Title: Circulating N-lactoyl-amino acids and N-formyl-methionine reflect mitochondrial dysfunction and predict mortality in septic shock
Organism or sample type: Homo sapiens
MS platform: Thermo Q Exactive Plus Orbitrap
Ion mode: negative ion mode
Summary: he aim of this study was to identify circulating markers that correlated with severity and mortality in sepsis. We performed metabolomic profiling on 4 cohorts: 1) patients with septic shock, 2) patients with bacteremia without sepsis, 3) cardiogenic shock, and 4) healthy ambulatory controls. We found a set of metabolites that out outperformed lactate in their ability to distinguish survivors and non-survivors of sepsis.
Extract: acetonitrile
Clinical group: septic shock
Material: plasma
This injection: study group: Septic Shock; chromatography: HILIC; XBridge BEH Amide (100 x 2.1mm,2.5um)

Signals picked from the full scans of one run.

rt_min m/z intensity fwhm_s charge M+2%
2.16 603.350 7.2e4 22 - -
2.16 873.497 6.3e4 12 - -
2.16 173.118 5.8e4 6 - -
2.16 178.848 5.7e4 8 - -
2.16 242.985 5.2e4 48 - -
2.18 131.071 2.6e5 3 - -
2.18 353.235 2.2e5 9 - -
2.18 343.086 1.5e5 23 - -
2.18 305.187 1.4e5 21 - -
2.18 351.145 1.1e5 14 - -
2.18 77.040 6.7e4 19 - -
2.18 331.131 6.0e4 10 - -
2.19 178.131 8.1e5 31 - -
2.19 121.033 2.0e5 12 - -
2.19 210.008 1.7e5 15 - -
2.19 202.072 1.2e5 20 - -
2.19 505.220 1.1e5 7 - -
2.19 90.010 9.9e4 21 - -
2.19 135.045 9.6e4 37 - -
2.19 92.026 8.1e4 35 - -
2.19 216.034 5.7e4 8 - -
2.21 85.005 8.3e5 14 - -
2.21 87.009 6.3e5 8 - -
2.21 353.386 5.7e5 26 - -
2.21 451.138 1.3e5 33 - -
2.21 454.216 1.2e5 30 - -
2.21 361.203 1.0e5 25 - -
2.21 574.251 9.3e4 9 - -
2.21 193.035 6.6e4 10 - -
2.21 152.043 5.9e4 17 - -
2.21 140.986 5.4e4 18 - -
2.21 203.033 5.0e4 20 - -
2.23 602.348 2.3e5 26 - -
2.23 453.084 2.2e5 15 - -
2.23 563.347 1.8e5 17 - -
2.23 74.025 1.5e5 20 - -
2.23 113.061 1.5e5 19 - -
2.23 80.372 1.1e5 9 - -
2.23 876.524 9.6e4 22 - -
2.23 556.326 8.6e4 29 - -
2.23 565.362 8.1e4 22 - -
2.23 707.962 7.8e4 9 - -
2.23 195.066 5.0e4 12 - -
2.23 80.483 4.2e4 12 - -
2.25 352.943 8.4e5 15 1 -
2.25 88.292 6.0e5 33 - -
2.25 715.315 4.8e5 23 - -
2.25 200.031 3.6e5 19 - -
2.25 729.311 3.6e5 29 - -
2.25 111.020 3.5e5 10 - -
2.25 554.200 3.1e5 15 1 -
2.25 468.126 2.7e5 28 1 -
2.25 815.387 2.0e5 29 1 -
2.25 449.255 1.7e5 27 - -
2.25 874.508 1.4e5 27 1 -
2.25 872.494 1.1e5 17 - -
2.25 335.151 9.8e4 24 - -
2.25 175.113 9.2e4 25 - -
2.25 706.712 9.0e4 12 - -
2.25 120.986 8.9e4 15 - -
2.25 268.127 8.7e4 20 - -
2.25 176.834 6.4e4 31 - -
2.25 832.461 5.4e4 15 - -
2.25 121.259 4.4e4 6 - -
2.27 78.706 6.9e5 12 - -
2.27 117.019 6.1e5 16 - -
2.27 189.004 6.0e5 28 - -
2.27 403.143 5.8e5 13 1 -
2.27 353.376 5.0e5 8 - -
2.27 113.024 3.8e5 39 - -
2.27 175.025 3.0e5 34 - -
2.27 99.009 2.3e5 22 - -
2.27 85.030 1.7e5 9 - -
2.27 78.818 1.6e5 6 - -
2.27 163.113 1.5e5 23 - -
2.27 482.174 1.3e5 9 - -
2.27 561.332 1.3e5 24 - -
2.27 454.088 1.3e5 12 - -
2.27 88.543 8.8e4 31 - -
2.27 91.056 8.1e4 16 - -
2.27 265.075 7.8e4 28 - -
2.27 256.133 6.6e4 33 - -
2.27 426.056 6.0e4 9 - -
2.27 137.036 5.5e4 11 - -
2.27 510.253 5.5e4 7 - -
2.29 496.158 7.3e5 29 - -
2.29 543.172 5.0e5 13 1 -
2.29 435.163 4.6e5 35 1 -
2.29 848.494 3.9e5 19 1 20
2.29 255.125 2.5e5 15 - -
2.29 406.143 2.2e5 13 - -
2.29 80.372 2.1e5 12 - -
2.29 316.147 2.1e5 12 1 -
2.29 726.332 1.4e5 15 - -
2.29 538.335 1.3e5 27 - -
2.29 714.307 1.2e5 8 - -
2.29 462.169 1.1e5 13 - -
2.29 329.175 8.2e4 24 - -
2.29 106.044 7.8e4 12 - -
2.29 170.979 7.0e4 13 - -
2.29 498.163 4.4e4 9 - -
2.31 578.347 8.4e5 27 - -
2.31 331.192 2.4e5 36 - -
2.31 218.046 2.2e5 21 - -
2.31 552.331 1.3e5 21 - -
2.31 722.313 1.2e5 15 - -
2.31 275.108 1.1e5 8 - -
2.31 731.312 1.1e5 19 - -
2.31 80.484 9.0e4 12 - -
2.31 521.250 7.6e4 12 - -
2.31 90.258 4.8e4 14 - -
2.31 179.135 4.6e4 8 - -
2.31 888.487 4.1e4 8 - -
2.33 267.124 5.4e5 22 - -
2.33 117.019 5.2e5 19 - -
2.33 467.156 1.4e5 23 - -
2.33 177.123 7.9e4 8 - -
2.33 485.240 6.9e4 8 - -
2.33 173.036 6.3e4 19 - -
2.33 198.114 6.1e4 6 - -
2.33 526.295 5.1e4 9 - -
2.33 246.044 4.4e4 12 - -
2.35 73.030 6.2e5 24 - -
2.35 167.083 1.8e5 15 - -
2.35 103.040 1.5e5 69 - -
2.35 199.109 1.3e5 12 - -
2.35 309.208 1.2e5 18 - -
2.35 143.046 9.5e4 13 - -
2.35 831.382 4.6e4 25 - -
2.35 407.147 4.4e4 8 - -
2.35 158.061 3.9e4 8 - -
2.37 725.330 5.0e5 14 - -
2.37 174.056 3.4e5 16 1 -
2.37 480.310 3.0e5 22 1 -
2.37 524.278 2.9e5 25 1 -
2.37 721.309 2.6e5 13 - -
2.37 179.071 1.8e5 6 - -
2.37 745.306 1.8e5 11 - -
2.37 497.161 1.8e5 27 - -
2.37 545.188 1.5e5 14 - -
2.37 864.488 1.3e5 9 - -
2.37 239.079 1.2e5 14 - -
2.37 124.040 7.3e4 38 - -
2.37 102.020 4.9e4 11 - -
2.37 149.047 4.6e4 7 - -
2.39 127.040 5.3e5 7 - -
2.39 181.051 2.5e5 22 - -
2.39 130.066 2.5e5 15 - -
2.39 145.087 1.5e5 21 - -
2.39 309.055 1.1e5 22 - -
2.39 266.067 5.3e4 13 - -
2.39 239.060 4.2e4 13 - -
2.41 500.279 4.2e5 23 1 -
2.41 515.177 2.7e5 9 1 -
2.41 85.066 1.2e5 20 - -
2.41 457.172 1.2e5 32 - -
2.41 160.040 1.0e5 9 - -
2.41 102.038 6.7e4 53 - -
2.41 106.042 5.6e4 22 - -
2.41 183.027 5.5e4 11 - -
2.41 105.038 5.3e4 20 - -
2.41 181.054 5.1e4 8 - -
2.41 581.149 3.9e4 8 - -
2.43 478.294 5.3e5 23 1 -
2.43 559.167 2.1e5 9 1 -
2.43 91.030 1.9e5 29 - -
2.43 180.013 1.3e5 16 - -
2.43 174.044 1.3e5 31 - -
2.43 155.083 9.2e4 18 - -
2.43 470.167 9.0e4 18 - -
2.43 249.063 8.7e4 12 - -
2.45 83.025 7.3e5 13 1 -
2.45 127.040 6.5e5 11 - -
2.45 179.056 9.4e4 11 - -
2.45 343.140 7.7e4 25 - -
2.47 476.278 5.0e5 24 1 -
2.47 71.014 2.9e5 21 - -
2.47 531.172 8.3e4 8 - -
2.47 427.115 5.0e4 5 - -
2.49 134.895 2.6e5 25 - -
2.49 100.988 2.1e5 6 - -
2.49 495.149 1.8e5 7 - -
2.49 194.046 9.6e4 24 - -
2.49 479.153 5.9e4 5 - -
2.49 142.996 4.6e4 13 - -
2.51 590.261 5.2e4 14 - -
2.51 153.031 4.5e4 14 - -
2.51 110.025 4.3e4 18 - -
2.53 161.009 4.2e5 24 - -
2.53 80.917 3.7e5 11 - -
2.53 452.279 3.3e5 19 1 -
2.53 303.172 3.3e5 20 1 -
2.53 84.009 2.7e5 46 - -
2.53 169.123 1.8e5 24 - -
2.53 175.985 1.7e5 7 - -
2.53 255.631 1.6e5 20 - -
2.53 546.235 9.2e4 10 - -
2.53 202.929 8.9e4 12 - -
2.53 136.892 8.7e4 22 - -
2.53 657.332 7.0e4 11 - -
2.53 179.035 5.4e4 16 - -
2.53 130.999 4.8e4 6 - -
2.53 193.087 4.2e4 8 - -
2.53 188.057 4.2e4 7 - -
2.55 155.002 6.3e5 92 - -
2.55 175.098 2.6e5 19 - -
2.55 328.162 2.6e5 12 2 -
2.55 145.051 2.5e5 11 - -
2.55 287.612 2.3e5 7 2 -
2.55 179.072 2.1e5 12 - -
2.55 173.046 1.9e5 13 - -
2.55 165.042 1.9e5 12 - -
2.55 319.140 1.8e5 19 - -
2.55 469.227 1.6e5 17 1 -
2.55 122.976 1.3e5 22 - -
2.55 151.007 1.2e5 12 - -
2.55 182.028 1.1e5 12 - -
2.55 99.007 1.1e5 17 - -
2.55 275.104 1.0e5 14 - -
2.55 341.124 1.0e5 11 - -
2.55 158.994 8.1e4 8 - -
2.55 159.066 7.2e4 11 - -
2.55 427.181 6.9e4 11 - -
2.55 336.073 5.7e4 16 - -
2.55 297.171 5.6e4 16 - -
2.55 141.019 5.6e4 7 - -
2.55 310.112 5.6e4 18 - -
2.55 195.115 5.3e4 10 - -
2.55 315.136 4.4e4 6 - -
2.55 365.125 4.4e4 14 - -
2.55 164.002 4.3e4 8 - -
2.57 83.025 7.2e5 21 - -
2.57 172.958 6.9e5 7 - -
2.57 469.172 6.3e5 17 1 -
2.57 471.242 6.2e5 12 1 -
2.57 285.208 6.0e5 12 1 -
2.57 391.137 5.5e5 13 1 -
2.57 448.307 3.9e5 34 1 -
2.57 268.029 3.4e5 10 - -
2.57 157.087 3.2e5 20 - -
2.57 209.046 3.0e5 10 - -
2.57 777.274 2.9e5 23 1 -
2.57 275.023 2.8e5 17 - -
2.57 283.192 2.8e5 13 1 -
2.57 304.094 2.6e5 22 1 -
2.57 163.018 2.6e5 11 - -
2.57 295.112 2.5e5 10 2 -
2.57 213.086 2.2e5 7 2 -
2.57 305.161 2.1e5 13 - -
2.57 181.018 1.8e5 11 - -
2.57 229.081 1.6e5 12 - -
2.57 108.022 1.3e5 14 - -
2.57 317.124 1.3e5 13 - -
2.57 293.176 1.3e5 12 - -
2.57 136.007 1.3e5 10 - -
2.57 525.225 1.3e5 11 - -
2.57 327.077 1.2e5 11 - -
2.57 196.994 1.1e5 7 - -
2.57 473.141 1.1e5 8 - -
2.57 154.947 1.0e5 6 - -
2.57 294.099 9.7e4 7 - -
2.57 158.950 9.7e4 11 - -
2.57 148.077 9.7e4 10 - -
2.57 227.129 9.5e4 24 - -
2.57 227.068 9.3e4 10 - -
2.57 181.087 8.9e4 11 - -
2.57 119.050 8.8e4 10 - -
2.57 176.984 8.4e4 10 - -
2.57 215.031 8.1e4 8 - -
2.57 407.113 7.4e4 13 - -
2.57 166.051 7.0e4 11 - -
2.57 167.108 6.7e4 22 - -
2.57 172.098 6.7e4 18 - -
2.57 514.284 6.4e4 10 - -
2.57 106.059 6.2e4 16 - -
2.57 169.087 6.2e4 14 - -
2.57 269.140 6.1e4 11 - -
2.57 260.097 6.0e4 14 - -
2.57 95.981 5.8e4 8 - -
2.57 381.119 5.8e4 10 - -
2.57 173.958 5.8e4 6 - -
2.57 199.007 5.6e4 13 - -
2.57 138.020 5.6e4 24 - -
2.57 139.007 5.5e4 13 - -
2.57 229.145 5.5e4 30 - -
2.57 160.077 5.1e4 10 - -
2.57 187.061 5.0e4 11 - -
2.57 187.098 4.7e4 13 - -
2.57 337.131 4.6e4 10 - -
2.57 474.263 4.6e4 13 - -
2.57 162.056 4.6e4 10 - -
2.57 165.019 4.4e4 23 - -
2.57 126.020 4.3e4 17 - -
2.57 181.010 4.1e4 6 - -
2.59 116.929 6.6e5 16 - -
2.59 202.109 4.2e5 11 1 -
2.59 119.017 3.3e5 12 - -
2.59 185.118 3.2e5 11 - -
2.59 383.135 3.0e5 13 - -
2.59 558.100 3.0e5 21 1 -
2.59 129.019 2.9e5 25 - -
2.59 389.091 2.8e5 12 1 -
2.59 162.023 2.4e5 12 - -
2.59 189.113 2.4e5 11 - -
2.59 76.970 1.8e5 8 - -
2.59 208.062 1.7e5 13 - -
2.59 201.113 1.5e5 11 - -
2.59 301.156 1.4e5 23 - -
2.59 88.004 1.4e5 11 - -
2.59 230.103 1.3e5 11 - -
2.59 176.035 1.2e5 11 - -
2.59 170.082 1.2e5 11 - -
2.59 199.098 1.1e5 12 - -
2.59 312.128 1.0e5 17 - -
2.59 263.078 1.0e5 12 - -
2.59 237.077 9.8e4 12 - -
2.59 115.945 9.0e4 12 - -
2.59 273.008 8.7e4 14 - -
2.59 196.042 8.3e4 13 - -
2.59 449.113 8.2e4 14 - -
2.59 197.082 8.1e4 12 - -
2.59 508.193 8.1e4 11 - -
2.59 730.300 7.8e4 19 - -
2.59 117.929 7.1e4 16 - -
2.59 115.921 7.0e4 13 - -
2.59 439.161 6.9e4 14 - -
2.59 155.071 6.1e4 30 - -
2.59 136.017 6.1e4 14 - -
2.59 200.986 5.9e4 10 - -
2.59 369.228 5.5e4 16 - -
2.59 97.030 5.5e4 30 - -
2.59 156.001 5.4e4 10 - -
2.59 152.072 5.2e4 12 - -
2.59 138.986 4.7e4 6 - -
2.59 187.055 4.5e4 7 - -
2.59 160.025 4.1e4 10 - -
2.59 214.145 4.0e4 16 - -
2.61 100.988 3.0e5 11 - -
2.61 289.617 1.2e5 7 - -
2.61 467.133 9.6e4 21 - -
2.61 120.013 9.1e4 19 - -
2.61 219.078 6.3e4 15 - -
2.61 135.030 6.2e4 19 - -
2.61 141.056 5.6e4 10 - -
2.61 95.014 5.6e4 18 - -
2.61 161.056 5.5e4 11 - -
2.61 505.033 5.3e4 21 - -
2.61 606.257 5.0e4 10 - -
2.61 185.082 4.8e4 28 - -
2.61 273.081 4.7e4 8 - -
2.61 79.957 4.7e4 10 - -
2.61 287.023 4.1e4 10 - -
2.61 197.068 4.0e4 6 - -
2.63 451.159 7.0e5 18 1 -
2.63 230.013 1.7e5 12 - -
2.63 377.197 1.2e5 15 - -
2.63 332.118 1.1e5 12 - -
2.63 82.260 9.8e4 12 - -
2.63 180.034 9.2e4 10 - -
2.63 90.047 8.4e4 24 - -
2.63 89.991 7.9e4 15 - -
2.63 281.051 7.9e4 10 - -
2.63 136.991 7.7e4 17 - -
2.63 429.214 6.8e4 16 - -
2.63 112.004 5.0e4 10 - -
2.63 114.056 4.7e4 29 - -
2.63 323.020 4.7e4 13 - -
2.63 325.185 4.7e4 7 - -
2.63 185.046 4.4e4 14 - -
2.65 156.996 5.9e5 13 1 -
2.65 737.303 5.1e5 10 1 -
2.65 113.024 4.4e5 24 - -
2.65 369.394 3.3e5 6 1 -
2.65 562.230 2.4e5 10 1 -
2.65 87.012 2.4e5 20 - -
2.65 368.925 2.1e5 8 1 -
2.65 219.124 2.1e5 12 - -
2.65 131.035 2.0e5 18 - -
2.65 86.983 1.8e5 8 - -
2.65 223.098 1.5e5 13 - -
2.65 92.023 1.3e5 18 - -
2.65 231.078 1.1e5 15 - -
2.65 473.701 9.5e4 11 - -
2.65 547.204 9.3e4 10 - -
2.65 392.085 9.2e4 14 - -
2.65 225.077 8.5e4 10 - -
2.65 143.035 7.9e4 17 - -
2.65 87.019 7.8e4 14 - -
2.65 492.163 7.8e4 15 - -
2.65 173.039 7.6e4 8 - -
2.65 759.285 7.5e4 11 - -
2.65 130.944 7.4e4 13 - -
2.65 105.019 6.7e4 11 - -
2.65 413.182 6.4e4 27 - -
2.65 102.020 6.0e4 13 - -
2.65 172.041 5.7e4 12 - -
2.65 215.015 5.7e4 11 - -
2.65 177.092 5.5e4 23 - -
2.65 434.143 5.3e4 16 - -
2.65 164.035 5.0e4 10 - -
